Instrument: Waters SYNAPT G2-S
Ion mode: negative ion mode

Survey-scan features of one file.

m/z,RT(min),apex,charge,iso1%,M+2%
302.035,2.60,1.6e4,1,13,5
224.060,2.60,8.9e3,1,6,-
188.002,2.60,8.0e3,-,-,-
246.008,2.62,5.1e3,-,-,-
298.043,2.62,3.3e3,-,-,-
191.020,2.64,1.3e4,-,-,-
229.120,2.64,4.7e3,-,-,-
319.062,2.64,4.1e3,1,13,-
259.028,2.64,3.0e3,1,16,-
297.028,2.65,6.7e3,-,-,-
337.997,2.65,4.0e3,-,-,-
245.115,2.65,3.5e3,-,-,-
191.002,2.65,3.2e3,-,-,-
177.076,2.67,8.6e3,1,8,-
227.997,2.69,6.3e3,-,-,-
129.019,2.69,5.5e3,-,-,-
353.997,2.69,4.8e3,1,24,-
262.003,2.69,3.8e3,-,-,-
494.768,2.69,3.6e3,-,-,-
250.076,2.71,3.8e3,-,-,-
277.086,2.73,3.1e3,-,-,-
167.035,2.75,3.0e4,1,9,-
144.066,2.75,2.7e4,1,7,-
264.017,2.75,2.5e4,1,10,7
173.093,2.75,2.4e4,1,9,-
335.055,2.75,2.0e4,1,14,-
311.124,2.75,1.1e4,1,15,-
288.019,2.75,7.6e3,1,12,-
382.161,2.75,5.8e3,1,19,-
305.082,2.77,1.7e4,1,16,6
245.990,2.77,6.6e3,-,-,-
263.024,2.79,1.7e4,-,-,-
202.018,2.79,9.8e3,1,12,-
125.024,2.80,1.1e4,1,10,-
322.952,2.80,1.1e4,1,11,14
123.045,2.80,8.5e3,1,9,-
275.060,2.80,8.0e3,1,16,-
172.991,2.80,3.3e3,-,-,-
264.055,2.85,7.5e3,-,-,-
277.039,2.85,6.2e3,1,14,-
235.083,2.85,6.1e3,1,12,14
214.072,2.87,5.4e3,1,14,-
227.020,2.89,1.3e4,1,12,-
357.047,2.89,6.1e3,1,15,-
263.078,2.91,7.6e3,1,13,-
463.019,2.92,2.5e4,1,15,10
175.024,2.92,7.4e3,-,-,-
324.095,2.92,7.3e3,1,19,-
365.050,2.92,6.5e3,1,18,-
582.971,2.92,6.3e3,1,13,-
485.001,2.92,5.3e3,1,15,14
181.054,2.92,4.6e3,-,-,-
368.011,2.92,4.3e3,1,12,-
113.024,2.92,4.0e3,-,-,-
604.952,2.92,3.5e3,-,-,-
408.026,2.94,3.3e3,1,23,-
189.981,2.96,6.3e3,-,-,-
266.962,2.96,3.9e3,-,-,-
262.987,2.97,6.2e3,-,-,-
367.956,2.97,4.7e3,1,18,-
297.048,2.97,4.6e3,1,14,-
205.017,2.97,3.9e3,-,-,-
230.013,2.97,3.8e3,-,-,-
532.084,2.99,1.4e4,1,27,11
200.002,2.99,4.9e3,-,-,-
247.028,2.99,3.8e3,-,-,-
400.090,3.01,6.1e3,1,11,-
216.033,3.01,5.1e3,-,-,-
289.141,3.03,1.6e4,1,17,3
338.092,3.03,4.7e3,1,21,-
538.943,3.03,3.4e3,1,13,19
382.994,3.03,3.1e3,1,33,-
341.028,3.03,3.1e3,-,-,-
522.971,3.04,1.8e4,1,15,13
208.958,3.04,1.5e4,1,5,10
589.129,3.04,1.0e4,1,21,8
709.080,3.04,7.4e3,1,28,-
418.993,3.04,5.5e3,1,13,18
544.953,3.04,5.5e3,1,15,11
829.033,3.04,4.1e3,-,-,-
642.921,3.07,5.0e3,1,15,18
267.073,3.09,5.5e3,1,15,-
238.075,3.09,5.4e3,-,-,-
283.043,3.09,4.2e3,-,-,-
488.110,3.09,4.2e3,1,27,-
473.105,3.09,3.2e3,1,23,-
515.083,3.09,3.1e3,-,-,-
204.033,3.11,2.9e4,1,9,5
330.131,3.11,6.3e3,1,17,-
243.992,3.11,3.2e3,-,-,-
445.059,3.11,3.1e3,-,-,-
286.996,3.12,1.1e4,1,12,-
123.055,3.12,1.1e4,1,7,-
417.116,3.12,3.5e3,1,36,-
332.972,3.14,2.1e4,1,11,-
167.045,3.14,1.5e4,1,7,-
310.990,3.14,1.5e4,1,13,12
221.012,3.14,1.0e4,1,11,-
231.032,3.14,7.5e3,1,13,-
348.947,3.14,3.3e3,-,-,-
220.958,3.16,1.4e4,1,8,10
230.025,3.16,1.0e4,-,-,-
286.057,3.16,7.9e3,1,12,-
406.007,3.16,6.4e3,-,-,-
452.922,3.16,4.0e3,-,-,-
256.032,3.19,8.0e3,1,12,11
220.976,3.21,4.9e3,-,-,-
423.025,3.23,1.3e4,1,16,-
109.028,3.24,1.5e4,1,7,-
343.104,3.24,1.1e4,1,18,4
188.986,3.24,9.7e3,1,8,5
488.943,3.24,5.3e3,1,25,15
254.958,3.24,3.5e3,-,-,-
463.054,3.24,3.2e3,1,29,-
230.997,3.26,9.5e3,-,-,-
352.926,3.26,7.4e3,1,10,11
308.042,3.26,6.5e3,-,-,-
151.039,3.26,4.6e3,1,10,-
374.908,3.26,3.3e3,1,15,-
270.110,3.28,3.4e3,1,20,-
211.061,3.29,2.2e4,1,10,-
249.007,3.29,6.8e3,1,10,-
410.968,3.29,3.8e3,-,-,-
307.952,3.29,3.2e3,-,-,-
215.002,3.31,4.5e3,-,-,-
174.022,3.33,1.2e4,-,-,-
379.113,3.35,4.2e3,1,24,-
328.872,3.35,3.5e3,-,-,-
265.083,3.36,1.8e4,1,13,-
198.040,3.36,9.3e3,1,10,-
307.013,3.36,7.3e3,1,15,-
385.032,3.36,3.8e3,-,-,-
389.061,3.36,3.7e3,-,-,-
229.018,3.36,3.4e3,-,-,-
137.023,3.38,1.7e4,1,9,-
258.044,3.38,8.1e3,-,-,-
550.072,3.38,6.5e3,1,26,-
408.153,3.38,3.3e3,1,23,-
230.013,3.38,3.1e3,-,-,-
479.002,3.41,8.9e3,1,17,-
266.034,3.41,8.0e3,1,10,-
165.032,3.41,5.3e3,-,-,-
377.061,3.41,4.7e3,1,25,-
500.982,3.41,4.2e3,1,23,-
305.991,3.41,3.2e3,-,-,-
124.040,3.43,2.5e4,1,7,-
356.052,3.43,6.1e3,1,14,-
264.000,3.44,2.7e4,1,11,10
373.114,3.44,2.3e4,1,19,4
357.074,3.44,6.2e3,1,23,-
375.024,3.44,5.0e3,1,25,12
172.061,3.44,4.9e3,-,-,-
183.066,3.44,4.0e3,-,-,-
202.016,3.46,8.4e3,-,-,-
246.008,3.46,7.3e3,1,9,-
760.163,3.46,5.1e3,1,30,20
493.066,3.46,4.7e3,-,-,-
455.042,3.46,3.7e3,1,17,-
374.078,3.48,3.1e4,1,15,6
494.029,3.48,5.4e3,-,-,-
111.008,3.48,3.6e3,-,-,-
323.092,3.49,2.0e4,1,16,4
367.059,3.49,1.3e4,1,16,7
151.025,3.49,9.9e3,1,7,-
522.970,3.49,4.4e3,1,21,24
176.038,3.49,4.2e3,-,-,-
594.041,3.49,3.0e3,-,-,-
474.089,3.51,1.8e4,1,21,-
589.128,3.51,1.4e4,1,27,7
381.036,3.51,8.9e3,1,19,21
128.034,3.51,6.7e3,-,-,-
295.989,3.51,6.4e3,-,-,-
259.130,3.51,4.2e3,1,17,-
255.062,3.51,3.8e3,-,-,-
482.098,3.51,3.1e3,1,20,-
246.991,3.53,8.3e3,1,14,-
370.055,3.53,5.1e3,1,25,-
167.034,3.53,4.8e3,-,-,-
235.036,3.55,2.4e4,1,12,-
220.065,3.55,1.9e4,1,10,5
485.089,3.55,7.4e3,1,25,-
216.033,3.55,5.1e3,1,10,-
191.046,3.55,4.6e3,-,-,-
230.049,3.56,7.8e3,1,12,-
181.050,3.56,4.5e3,-,-,-
152.071,3.58,7.7e3,1,13,-
365.136,3.60,1.8e4,1,19,4
249.007,3.60,7.4e3,1,10,-
463.105,3.60,6.0e3,1,20,-
229.017,3.60,5.1e3,-,-,-
340.015,3.60,3.7e3,-,-,-
299.063,3.61,5.5e3,1,20,-
203.997,3.61,4.0e3,-,-,-
109.029,3.63,1.9e4,1,7,-
400.963,3.63,5.1e3,1,18,-
416.937,3.63,3.7e3,1,19,52
349.078,3.65,3.1e3,-,-,-
382.973,3.67,5.7e3,-,-,-
277.039,3.68,2.7e4,1,11,6
156.066,3.68,6.0e3,1,11,-
183.066,3.68,5.8e3,-,-,-
308.043,3.68,5.7e3,1,16,9
309.113,3.70,2.3e4,1,13,6
188.092,3.70,2.1e4,1,9,-
298.985,3.70,6.9e3,1,14,-
258.044,3.72,1.1e4,1,13,-
260.873,3.72,4.8e3,-,-,-
365.019,3.72,3.9e3,1,17,-
274.002,3.75,2.2e4,1,11,4
204.981,3.75,5.9e3,1,10,7
264.054,3.75,3.4e3,-,-,-
293.054,3.76,7.9e3,1,24,36
273.109,3.76,3.7e3,1,15,-
252.135,3.78,2.0e4,1,15,-
215.997,3.78,1.7e4,1,12,6
299.041,3.78,4.1e3,1,20,26
372.085,3.78,3.9e3,1,18,-
757.255,3.78,3.5e3,1,33,-
235.969,3.80,6.9e3,-,-,-
357.083,3.81,1.2e4,1,18,-
270.043,3.81,3.5e3,-,-,-
308.088,3.83,1.9e4,1,14,7
248.056,3.83,1.5e4,1,16,-
176.967,3.83,7.3e3,-,-,-
165.066,3.83,4.4e3,-,-,-
477.034,3.83,4.1e3,1,20,-
322.069,3.83,3.6e3,-,-,-
244.028,3.83,3.4e3,-,-,-
200.001,3.85,1.5e4,1,17,-
347.103,3.85,5.7e3,1,15,13
399.945,3.85,4.6e3,1,11,-
281.031,3.85,4.5e3,-,-,-
202.017,3.85,4.1e3,1,14,-
211.028,3.85,3.7e3,-,-,-
229.017,3.87,1.3e4,1,11,-
301.056,3.87,6.0e3,-,-,-
262.986,3.87,5.9e3,-,-,-
176.985,3.88,1.2e4,-,-,-
221.012,3.88,8.0e3,1,12,-
288.054,3.90,1.1e4,1,18,-
218.996,3.90,5.3e3,-,-,-
217.017,3.92,9.6e3,-,-,-
353.070,3.92,8.3e3,1,19,16
232.118,3.92,5.8e3,1,10,-
269.033,3.93,2.4e4,1,10,6
433.007,3.93,8.2e3,1,18,-
154.050,3.93,5.7e3,-,-,-
422.061,3.93,5.2e3,1,21,13
335.038,3.93,4.9e3,1,21,-
345.130,3.93,4.8e3,1,16,-
383.027,3.93,3.3e3,1,13,-
444.044,3.95,2.5e4,1,14,7
153.055,3.95,1.5e4,-,-,-
352.962,3.95,1.2e4,1,13,14
580.096,3.95,5.6e3,1,28,14
489.014,3.95,5.4e3,1,19,-
281.125,3.95,5.2e3,-,-,-
306.083,3.95,4.8e3,-,-,-
563.996,3.95,4.6e3,-,-,-
671.178,3.95,3.3e3,1,26,-
203.001,3.97,3.2e3,-,-,-
218.012,3.99,1.4e4,1,12,-
303.072,3.99,1.2e4,1,17,-
164.057,3.99,9.1e3,1,9,-
262.038,3.99,7.8e3,-,-,-
205.017,3.99,6.4e3,-,-,-
236.055,3.99,4.0e3,-,-,-
277.002,3.99,3.8e3,-,-,-
423.022,3.99,3.3e3,-,-,-
334.021,3.99,3.3e3,-,-,-
214.071,4.00,1.6e4,-,-,-
210.026,4.00,1.3e4,-,-,-
276.054,4.00,4.2e3,-,-,-
249.007,4.00,4.2e3,-,-,-
197.045,4.00,3.3e3,1,14,-
162.022,4.00,3.1e3,-,-,-
211.028,4.02,1.3e4,-,-,-
230.012,4.02,9.5e3,-,-,-
148.039,4.02,6.8e3,-,-,-
349.963,4.02,5.0e3,-,-,-
245.012,4.02,3.8e3,-,-,-
169.013,4.02,3.5e3,-,-,-
338.091,4.02,3.5e3,-,-,-
265.038,4.02,3.1e3,-,-,-
152.034,4.04,2.2e4,-,-,-
192.962,4.04,1.8e4,-,-,-
227.997,4.04,1.3e4,1,10,-
297.059,4.04,9.0e3,-,-,-
167.070,4.04,8.6e3,-,-,-
294.065,4.04,8.5e3,-,-,-
366.978,4.04,7.6e3,-,-,-
313.058,4.04,5.4e3,-,-,-
153.020,4.04,4.7e3,-,-,-
149.025,4.04,4.7e3,-,-,-
215.037,4.05,7.1e3,-,-,-
265.085,4.05,6.4e3,-,-,-
350.983,4.05,3.6e3,-,-,-
333.073,4.05,3.1e3,-,-,-
317.051,4.05,3.0e3,-,-,-
311.088,4.08,1.8e4,1,17,-
175.006,4.08,1.6e4,-,-,-
489.015,4.10,3.0e4,1,17,12
352.962,4.10,1.5e4,1,11,-
123.044,4.10,1.2e4,1,8,-
204.981,4.10,8.2e3,1,11,-
201.022,4.10,7.0e3,-,-,-
288.018,4.10,6.2e3,-,-,-
206.049,4.10,5.3e3,-,-,-
504.989,4.10,4.5e3,1,28,23
176.001,4.12,2.8e4,1,8,4
444.967,4.12,8.2e3,-,-,-
548.944,4.12,6.0e3,1,20,15
432.003,4.12,5.6e3,-,-,-
684.998,4.12,3.4e3,-,-,-
374.994,4.12,3.3e3,-,-,-
264.054,4.12,3.1e3,-,-,-
624.976,4.13,5.4e3,1,24,18
241.083,4.13,4.6e3,1,14,-
186.076,4.13,4.3e3,-,-,-
691.162,4.13,4.3e3,1,29,-
744.926,4.13,3.8e3,1,29,24
371.983,4.15,1.4e4,1,16,11
174.076,4.17,1.8e4,1,8,-
631.140,4.17,1.2e4,1,31,14
370.058,4.17,7.7e3,1,18,-
294.026,4.17,5.1e3,1,12,18
457.141,4.17,3.8e3,1,24,-
347.092,4.17,3.7e3,-,-,-
206.978,4.20,1.5e4,1,7,9
197.807,4.20,8.5e3,-,-,-
416.046,4.20,6.7e3,-,-,-
340.015,4.20,6.0e3,1,9,-
510.904,4.20,3.6e3,1,21,21
760.936,4.22,6.8e3,1,31,24
195.810,4.22,6.7e3,-,-,-
220.064,4.22,6.1e3,-,-,-
402.960,4.22,4.8e3,1,18,14
804.855,4.22,4.4e3,-,-,-
199.804,4.22,3.8e3,-,-,-
386.944,4.22,3.0e3,1,33,-
564.954,4.24,1.3e4,1,23,18
488.923,4.24,1.2e4,1,17,16
700.878,4.24,3.9e3,1,29,27
173.009,4.24,3.7e3,-,-,-
162.838,4.24,3.0e3,-,-,-
384.946,4.25,1.4e4,-,-,-
456.989,4.25,1.3e4,1,20,11
296.100,4.25,5.1e3,1,23,-
880.887,4.25,4.4e3,-,-,-
216.981,4.25,3.1e3,-,-,-
181.050,4.27,1.3e4,1,11,-
684.905,4.27,9.8e3,1,26,27
608.874,4.27,6.8e3,1,20,22
425.100,4.29,5.6e3,1,29,10
166.026,4.29,4.6e3,-,-,-
349.068,4.31,6.3e3,1,14,-
187.108,4.31,6.3e3,-,-,-
329.088,4.31,4.7e3,-,-,-
175.990,4.31,4.1e3,-,-,-
299.063,4.32,5.7e3,1,16,-
624.976,4.32,4.0e3,1,25,-
526.065,4.32,3.6e3,1,26,-
330.084,4.34,7.4e3,1,14,-
518.146,4.34,6.6e3,1,31,8
412.892,4.34,4.1e3,1,11,-
548.943,4.34,3.7e3,-,-,-
153.055,4.36,1.4e4,-,-,-
344.146,4.36,6.2e3,1,17,-
352.962,4.36,5.6e3,1,8,-
281.089,4.36,5.2e3,1,11,-
732.224,4.45,8.7e3,1,27,9
906.224,4.45,4.3e3,1,37,-
347.092,4.45,3.4e3,-,-,-
390.027,4.49,4.0e3,1,24,-
313.995,4.49,3.6e3,-,-,-
232.976,4.51,2.4e4,-,-,-
308.078,4.51,1.0e4,1,18,-
153.016,4.51,6.3e3,1,10,-
194.045,4.51,5.3e3,1,19,-
343.067,4.51,4.5e3,1,17,-
428.957,4.51,3.5e3,1,21,-
269.034,4.52,3.7e3,1,18,-
304.013,4.54,1.9e4,1,14,4
303.072,4.54,1.1e4,1,13,13
193.061,4.54,6.3e3,1,15,-
499.995,4.54,4.1e3,1,26,16
464.955,4.59,3.5e3,1,23,-
188.092,4.61,1.0e4,1,11,-
139.039,4.61,7.1e3,-,-,-
601.130,4.61,5.7e3,1,21,19
305.088,4.61,5.7e3,-,-,-
270.044,4.63,7.0e3,1,16,-
638.955,4.63,3.7e3,1,30,17
183.029,4.64,2.0e4,1,9,-
458.947,4.66,9.4e3,1,17,21
562.924,4.66,6.0e3,1,22,20
249.062,4.66,3.3e3,-,-,-
296.100,4.66,3.2e3,-,-,-
636.925,4.69,5.6e3,1,21,-
388.924,4.69,5.6e3,-,-,-
